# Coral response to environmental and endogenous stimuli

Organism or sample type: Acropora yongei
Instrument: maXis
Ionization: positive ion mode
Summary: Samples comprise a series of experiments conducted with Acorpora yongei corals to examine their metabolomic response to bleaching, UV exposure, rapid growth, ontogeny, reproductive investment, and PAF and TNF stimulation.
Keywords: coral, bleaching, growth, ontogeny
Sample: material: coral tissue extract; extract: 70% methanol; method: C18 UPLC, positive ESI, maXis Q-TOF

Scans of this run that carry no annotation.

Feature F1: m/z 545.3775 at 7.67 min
masses <- c(99.044, 187.039, 234.925, 255.078, 339.152, 344.908, 349.849, 373.178, 379.347, 382.089, 413.200, 425.368, 498.848, 543.323)
heights <- c(79, 89, 100, 65, 81, 70, 65, 89, 73, 86, 87, 76, 87, 71)

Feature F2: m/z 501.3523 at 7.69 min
masses <- c(119.056, 142.954, 158.962, 163.042, 217.980, 248.905, 268.877, 343.217, 355.102, 405.305, 421.033, 457.327, 498.328, 499.345)
heights <- c(66, 74, 75, 68, 97, 79, 75, 79, 84, 74, 96, 100, 66, 88)

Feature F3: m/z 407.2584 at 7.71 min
masses <- c(149.026, 154.977, 171.007, 179.034, 219.027, 230.175, 281.163, 295.148, 296.156, 297.166, 305.237, 308.696, 333.280, 347.174)
heights <- c(28, 19, 21, 21, 22, 25, 21, 100, 20, 29, 20, 26, 21, 21)

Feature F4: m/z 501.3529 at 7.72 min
masses <- c(95.048, 132.985, 135.080, 158.962, 173.083, 187.074, 199.077, 202.036, 224.933, 280.076, 298.949, 370.875, 445.202, 499.332)
heights <- c(98, 97, 95, 92, 87, 87, 82, 81, 100, 81, 92, 95, 85, 87)

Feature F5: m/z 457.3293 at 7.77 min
masses <- c(107.966, 129.072, 137.090, 184.076, 197.061, 211.028, 262.919, 303.172, 304.140, 324.901, 357.153, 373.159, 392.290, 455.278)
heights <- c(62, 100, 51, 67, 58, 88, 58, 55, 61, 71, 79, 68, 54, 54)

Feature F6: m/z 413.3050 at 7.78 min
masses <- c(119.087, 121.100, 141.071, 150.128, 162.936, 183.035, 198.132, 206.116, 209.107, 211.161, 239.104, 255.177, 353.298, 371.165)
heights <- c(75, 74, 83, 100, 92, 69, 71, 69, 94, 68, 78, 86, 66, 63)

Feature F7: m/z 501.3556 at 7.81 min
masses <- c(88.034, 132.009, 158.037, 158.965, 191.069, 194.934, 213.010, 232.906, 238.956, 245.048, 299.186, 333.284, 335.212, 337.161)
heights <- c(100, 73, 90, 64, 82, 84, 89, 60, 76, 63, 90, 97, 81, 87)

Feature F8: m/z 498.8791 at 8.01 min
masses <- c(147.078, 153.053, 155.069, 207.023, 225.073, 225.910, 226.947, 326.114, 364.923, 402.876, 478.314, 496.259, 497.278, 497.342)
heights <- c(18, 18, 16, 19, 17, 21, 100, 18, 17, 18, 17, 20, 42, 26)

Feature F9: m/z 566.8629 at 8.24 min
masses <- c(158.967, 191.141, 196.137, 226.951, 228.957, 237.077, 238.999, 243.099, 289.111, 369.064, 425.315, 501.255, 564.371, 565.347)
heights <- c(18, 18, 17, 100, 17, 19, 17, 17, 18, 21, 19, 20, 33, 26)

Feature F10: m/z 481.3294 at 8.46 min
masses <- c(101.058, 117.067, 120.055, 135.038, 143.070, 161.104, 177.085, 179.101, 193.085, 201.067, 223.086, 421.305, 433.351, 479.328)
heights <- c(46, 52, 47, 46, 54, 49, 55, 44, 45, 48, 46, 46, 53, 100)

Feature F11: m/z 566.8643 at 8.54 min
masses <- c(104.993, 183.067, 208.124, 208.940, 226.950, 287.088, 296.056, 336.204, 362.927, 419.324, 451.253, 457.331, 548.371, 564.406)
heights <- c(22, 26, 20, 23, 100, 20, 22, 21, 42, 24, 23, 20, 25, 29)

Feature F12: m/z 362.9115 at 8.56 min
masses <- c(150.128, 151.100, 158.966, 159.970, 165.026, 209.082, 221.150, 226.958, 227.052, 230.910, 251.090, 301.053, 320.291, 342.316)
heights <- c(21, 24, 100, 24, 38, 25, 28, 16, 15, 20, 24, 32, 19, 19)

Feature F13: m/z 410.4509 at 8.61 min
masses <- c(147.120, 149.130, 150.131, 151.042, 151.115, 167.147, 184.104, 185.104, 186.221, 214.256, 242.279, 287.072)
heights <- c(76, 62, 58, 88, 94, 65, 69, 51, 100, 83, 56, 32)

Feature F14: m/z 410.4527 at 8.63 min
masses <- c(111.045, 135.082, 156.182, 158.198, 189.048, 198.079, 199.092, 199.148, 225.077, 237.124, 242.287, 243.296, 368.783, 391.338)
heights <- c(83, 54, 100, 74, 53, 75, 55, 78, 74, 67, 79, 54, 70, 54)

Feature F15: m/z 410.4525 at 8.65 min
masses <- c(105.069, 107.050, 111.080, 121.028, 133.063, 139.074, 166.078, 186.219, 188.040, 276.151, 295.153, 350.271, 408.280, 408.303)
heights <- c(69, 63, 60, 64, 59, 65, 62, 100, 66, 64, 66, 69, 65, 70)

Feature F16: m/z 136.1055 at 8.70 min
masses <- c(93.070, 103.054, 104.052, 106.065, 107.077, 108.078, 117.058, 119.091, 119.970, 120.080, 121.088, 122.094, 123.092, 134.094)
heights <- c(9, 14, 12, 20, 11, 11, 11, 8, 10, 40, 100, 12, 10, 20)

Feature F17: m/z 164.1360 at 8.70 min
masses <- c(94.074, 106.064, 107.073, 118.075, 120.079, 122.098, 133.093, 134.096, 135.104, 136.103, 143.888, 147.088, 148.109, 149.120)
heights <- c(13, 20, 19, 17, 20, 14, 8, 44, 100, 12, 11, 11, 16, 64)

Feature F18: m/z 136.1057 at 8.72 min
masses <- c(55.942, 60.896, 93.071, 106.064, 107.071, 109.092, 118.064, 120.080, 121.088, 122.091, 124.072, 134.093)
heights <- c(9, 10, 6, 10, 10, 10, 16, 43, 100, 19, 10, 28)

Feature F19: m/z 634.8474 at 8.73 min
masses <- c(123.050, 158.965, 173.098, 175.109, 177.048, 226.949, 281.099, 295.131, 311.268, 375.283, 389.322, 392.324, 534.327, 589.400)
heights <- c(20, 35, 19, 17, 17, 100, 18, 19, 19, 17, 24, 18, 17, 29)

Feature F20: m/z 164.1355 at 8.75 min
masses <- c(105.060, 106.049, 119.074, 120.080, 121.088, 122.101, 132.080, 134.095, 135.103, 137.111, 148.110, 149.114, 150.118, 164.138)
heights <- c(13, 14, 18, 30, 14, 20, 17, 69, 100, 16, 19, 30, 17, 20)

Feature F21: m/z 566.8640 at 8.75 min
masses <- c(115.037, 129.085, 158.960, 193.122, 226.948, 229.086, 275.202, 294.936, 308.123, 362.925, 430.915, 436.265, 505.354, 564.400)
heights <- c(14, 13, 14, 17, 100, 14, 15, 21, 15, 20, 30, 14, 13, 39)

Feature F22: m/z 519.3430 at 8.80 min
masses <- c(118.976, 145.057, 149.064, 157.103, 193.049, 201.064, 219.112, 233.073, 245.114, 306.239, 371.108, 449.319, 513.339, 517.364)
heights <- c(100, 71, 70, 71, 72, 95, 72, 81, 66, 68, 88, 66, 63, 89)

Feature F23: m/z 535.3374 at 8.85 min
masses <- c(107.044, 121.021, 195.031, 197.094, 223.101, 273.112, 291.232, 401.263, 402.274, 447.349, 467.257, 517.390, 532.861, 533.359)
heights <- c(15, 15, 16, 14, 14, 15, 16, 100, 27, 15, 14, 22, 25, 28)

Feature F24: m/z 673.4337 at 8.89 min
masses <- c(154.062, 157.018, 163.075, 201.050, 213.094, 228.132, 229.104, 317.136, 320.201, 337.102, 348.109, 363.291, 535.357, 671.445)
heights <- c(39, 39, 40, 41, 49, 45, 46, 49, 40, 40, 40, 43, 40, 100)

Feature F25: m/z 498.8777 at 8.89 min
masses <- c(118.970, 119.050, 137.025, 145.096, 191.106, 205.046, 209.133, 226.953, 237.109, 294.940, 413.268, 433.358, 460.362, 496.363)
heights <- c(10, 11, 10, 10, 18, 11, 11, 100, 18, 15, 13, 10, 12, 12)

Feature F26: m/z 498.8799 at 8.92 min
masses <- c(97.100, 109.062, 115.041, 131.087, 153.048, 158.965, 171.080, 173.100, 185.135, 226.948, 298.305, 363.161, 368.180, 496.338)
heights <- c(16, 17, 18, 17, 17, 100, 18, 24, 19, 37, 17, 19, 18, 17)

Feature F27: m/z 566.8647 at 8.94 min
masses <- c(111.046, 129.993, 139.072, 143.072, 150.061, 158.966, 183.096, 226.950, 261.139, 294.931, 362.921, 501.313, 501.346, 564.331)
heights <- c(21, 20, 22, 23, 21, 20, 20, 100, 20, 38, 58, 28, 33, 27)

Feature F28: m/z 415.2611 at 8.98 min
masses <- c(107.054, 125.097, 150.126, 166.931, 191.027, 192.037, 237.121, 240.050, 281.101, 287.112, 318.019, 351.180, 413.291, 413.339)
heights <- c(22, 24, 85, 24, 100, 24, 39, 32, 26, 24, 22, 34, 28, 27)

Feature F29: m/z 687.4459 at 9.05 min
masses <- c(171.049, 200.957, 257.105, 318.990, 321.109, 333.131, 391.317, 415.277, 462.379, 487.323, 557.370, 634.153, 643.434, 667.412)
heights <- c(70, 91, 69, 97, 74, 100, 67, 75, 74, 83, 75, 69, 83, 75)

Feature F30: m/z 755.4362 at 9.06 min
masses <- c(113.062, 125.878, 140.148, 226.954, 287.083, 361.108, 381.116, 415.326, 553.275, 618.494, 687.482, 688.489, 689.498, 752.477)
heights <- c(20, 21, 24, 48, 23, 21, 35, 21, 26, 21, 100, 34, 26, 23)

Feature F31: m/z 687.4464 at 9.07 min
masses <- c(285.107, 305.230, 311.160, 312.142, 333.127, 336.912, 349.260, 416.231, 417.328, 439.834, 471.353, 484.391, 627.447, 685.421)
heights <- c(47, 45, 50, 49, 100, 46, 54, 46, 48, 46, 60, 45, 51, 57)

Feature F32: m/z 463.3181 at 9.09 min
masses <- c(123.046, 143.082, 177.091, 193.108, 205.092, 239.086, 240.093, 251.120, 347.185, 393.228, 419.313, 460.299, 461.343, 461.358)
heights <- c(49, 65, 55, 59, 63, 57, 58, 55, 66, 62, 93, 62, 100, 91)

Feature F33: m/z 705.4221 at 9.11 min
masses <- c(158.966, 205.079, 226.953, 289.112, 305.026, 349.142, 362.928, 446.888, 463.351, 610.528, 644.202, 658.403, 702.457, 703.431)
heights <- c(27, 17, 100, 19, 18, 17, 29, 17, 32, 20, 18, 17, 22, 28)

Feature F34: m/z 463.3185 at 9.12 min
masses <- c(105.067, 107.049, 123.009, 125.015, 135.081, 146.103, 163.031, 169.098, 191.066, 242.296, 278.080, 333.155, 417.303, 448.347)
heights <- c(88, 85, 79, 79, 88, 100, 85, 84, 78, 99, 79, 81, 79, 75)

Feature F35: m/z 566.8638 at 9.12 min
masses <- c(158.964, 195.139, 223.094, 226.951, 276.208, 294.945, 357.731, 362.929, 433.332, 497.381, 507.332, 564.389, 564.461, 565.255)
heights <- c(29, 13, 14, 100, 14, 38, 13, 33, 23, 18, 13, 32, 19, 14)

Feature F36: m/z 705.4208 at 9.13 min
masses <- c(105.036, 158.965, 226.953, 277.145, 362.930, 403.323, 417.358, 438.503, 449.359, 502.342, 533.384, 661.398, 702.462, 703.447)
heights <- c(18, 17, 100, 18, 41, 16, 16, 17, 21, 18, 18, 16, 17, 32)

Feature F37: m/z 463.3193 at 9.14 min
masses <- c(95.083, 147.084, 151.070, 158.971, 221.077, 221.115, 240.906, 285.164, 361.308, 377.309, 412.325, 430.240, 461.168, 461.369)
heights <- c(58, 57, 64, 67, 53, 69, 60, 60, 59, 56, 56, 59, 58, 100)

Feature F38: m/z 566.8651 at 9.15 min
masses <- c(125.059, 137.061, 152.024, 156.986, 158.964, 163.107, 178.091, 215.108, 226.951, 429.302, 433.329, 433.371, 523.407, 564.375)
heights <- c(12, 11, 12, 11, 20, 10, 10, 11, 100, 20, 14, 17, 11, 11)

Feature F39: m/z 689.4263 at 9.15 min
masses <- c(165.052, 193.123, 235.103, 265.103, 333.145, 336.937, 353.310, 391.316, 431.368, 461.325, 487.300, 545.377, 556.388, 687.481)
heights <- c(40, 36, 38, 41, 75, 40, 38, 63, 36, 60, 41, 52, 42, 100)

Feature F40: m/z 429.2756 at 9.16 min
masses <- c(97.061, 109.102, 123.044, 139.066, 143.082, 148.113, 158.964, 187.036, 187.791, 205.044, 311.304, 335.060, 342.238, 373.236)
heights <- c(33, 53, 30, 41, 30, 30, 69, 31, 36, 100, 38, 28, 30, 28)

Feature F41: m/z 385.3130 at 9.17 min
masses <- c(95.085, 97.066, 113.060, 115.074, 123.037, 125.060, 126.064, 135.115, 141.050, 143.069, 144.074, 158.105, 324.322, 365.229)
heights <- c(18, 46, 9, 15, 9, 100, 30, 11, 12, 30, 6, 9, 8, 6)

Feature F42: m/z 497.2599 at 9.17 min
masses <- c(158.963, 226.948, 429.294, 430.299, 431.299)
heights <- c(16, 12, 100, 24, 5)

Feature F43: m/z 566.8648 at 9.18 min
masses <- c(145.092, 163.111, 203.142, 209.082, 223.105, 226.950, 267.264, 362.928, 394.299, 429.295, 430.302, 431.294, 497.280, 565.363)
heights <- c(5, 5, 7, 6, 5, 24, 6, 8, 5, 100, 23, 5, 7, 9)

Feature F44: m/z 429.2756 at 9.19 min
masses <- c(109.101, 129.090, 137.060, 139.076, 140.073, 157.085, 158.962, 159.099, 205.045, 205.208, 226.949, 276.123, 376.858, 412.286)
heights <- c(60, 22, 21, 25, 22, 26, 54, 21, 100, 25, 24, 21, 22, 22)

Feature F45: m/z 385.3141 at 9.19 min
masses <- c(47.034, 95.083, 97.064, 111.048, 113.062, 115.078, 116.081, 123.919, 125.059, 143.067, 212.940, 324.320, 325.327, 326.128)
heights <- c(12, 14, 27, 9, 10, 18, 13, 12, 100, 69, 10, 9, 12, 10)

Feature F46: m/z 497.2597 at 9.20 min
masses <- c(98.067, 133.099, 149.099, 158.965, 189.096, 226.948, 429.293, 430.295, 466.544, 495.297, 495.368)
heights <- c(5, 5, 5, 10, 4, 7, 100, 29, 4, 40, 10)

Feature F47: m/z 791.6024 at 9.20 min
masses <- c(184.077, 226.950, 227.949, 393.293, 407.311, 408.316, 409.265, 417.306, 419.307, 420.315, 421.255, 421.285, 421.329, 451.375)
heights <- c(11, 15, 7, 25, 100, 20, 9, 8, 17, 9, 9, 13, 10, 11)

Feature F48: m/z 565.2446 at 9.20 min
masses <- c(158.963, 189.088, 226.951, 265.098, 279.111, 333.200, 362.934, 429.293, 430.296, 431.313, 453.334, 495.300, 562.398, 563.381)
heights <- c(25, 6, 51, 11, 7, 7, 7, 100, 15, 7, 9, 13, 9, 8)

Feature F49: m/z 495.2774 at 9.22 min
masses <- c(135.091, 145.098, 149.093, 158.962, 173.098, 203.116, 223.093, 233.092, 235.103, 408.308, 426.165, 429.293, 430.295, 493.366)
heights <- c(26, 21, 21, 22, 20, 19, 20, 21, 40, 20, 19, 100, 43, 35)

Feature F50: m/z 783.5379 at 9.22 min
masses <- c(226.950, 393.297, 394.300, 394.360, 413.264, 414.268, 417.293)
heights <- c(5, 100, 23, 4, 59, 17, 12)

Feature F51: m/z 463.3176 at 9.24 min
masses <- c(120.993, 135.041, 163.075, 177.088, 195.094, 239.092, 251.128, 290.030, 317.168, 393.303, 395.213, 419.350, 447.326, 461.366)
heights <- c(37, 43, 39, 43, 34, 37, 35, 39, 33, 100, 39, 34, 33, 62)

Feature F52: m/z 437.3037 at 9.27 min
masses <- c(121.065, 129.045, 133.064, 137.056, 177.096, 214.244, 219.098, 279.055, 281.220, 325.943, 329.246, 379.196, 419.255, 435.348)
heights <- c(35, 40, 54, 100, 35, 34, 35, 53, 40, 34, 33, 30, 30, 48)

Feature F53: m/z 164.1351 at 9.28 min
masses <- c(91.057, 105.054, 108.086, 116.051, 117.054, 120.081, 121.089, 134.096, 135.105, 136.106, 136.132, 148.111, 149.119, 150.122)
heights <- c(12, 12, 12, 13, 13, 24, 30, 94, 100, 13, 11, 14, 14, 11)

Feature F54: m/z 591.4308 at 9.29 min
masses <- c(110.075, 139.083, 163.116, 193.119, 208.167, 271.198, 390.317, 521.375, 526.362, 544.422, 589.352, 589.394, 589.437, 589.488)
heights <- c(37, 38, 35, 35, 30, 31, 34, 43, 50, 35, 61, 59, 100, 33)

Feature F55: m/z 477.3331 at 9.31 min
masses <- c(119.047, 121.084, 147.111, 149.090, 157.085, 164.113, 174.097, 177.095, 179.061, 207.134, 333.032, 337.160, 366.270, 475.324)
heights <- c(23, 29, 30, 26, 24, 34, 31, 24, 25, 25, 35, 24, 31, 100)

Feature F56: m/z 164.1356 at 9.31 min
masses <- c(93.083, 103.054, 106.064, 117.070, 120.079, 121.087, 131.064, 134.097, 135.103, 136.102, 147.090, 148.109, 149.119, 150.122)
heights <- c(12, 11, 31, 12, 11, 22, 13, 33, 100, 11, 13, 18, 38, 16)

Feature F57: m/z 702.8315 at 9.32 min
masses <- c(158.962, 187.095, 226.950, 294.935, 300.067, 330.184, 336.925, 347.099, 362.922, 403.311, 547.366, 601.424, 633.446, 699.475)
heights <- c(28, 14, 100, 13, 14, 14, 14, 14, 38, 16, 15, 13, 19, 17)

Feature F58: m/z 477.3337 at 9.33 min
masses <- c(135.007, 173.009, 174.128, 189.123, 223.101, 251.091, 253.069, 271.096, 271.985, 377.294, 389.184, 407.310, 461.360, 475.325)
heights <- c(48, 32, 34, 36, 36, 32, 39, 34, 35, 34, 32, 32, 59, 100)

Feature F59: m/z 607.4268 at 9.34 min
masses <- c(135.047, 200.951, 226.952, 239.054, 245.123, 265.139, 333.217, 336.930, 377.301, 433.375, 519.362, 520.367, 587.430, 605.417)
heights <- c(24, 100, 18, 19, 22, 18, 18, 24, 23, 20, 63, 30, 22, 55)

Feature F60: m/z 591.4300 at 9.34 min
masses <- c(106.953, 108.065, 149.129, 191.096, 203.104, 240.049, 331.197, 331.284, 376.324, 417.311, 587.464, 588.401, 589.397, 589.443)
heights <- c(36, 33, 36, 33, 37, 35, 38, 33, 32, 31, 32, 32, 47, 100)
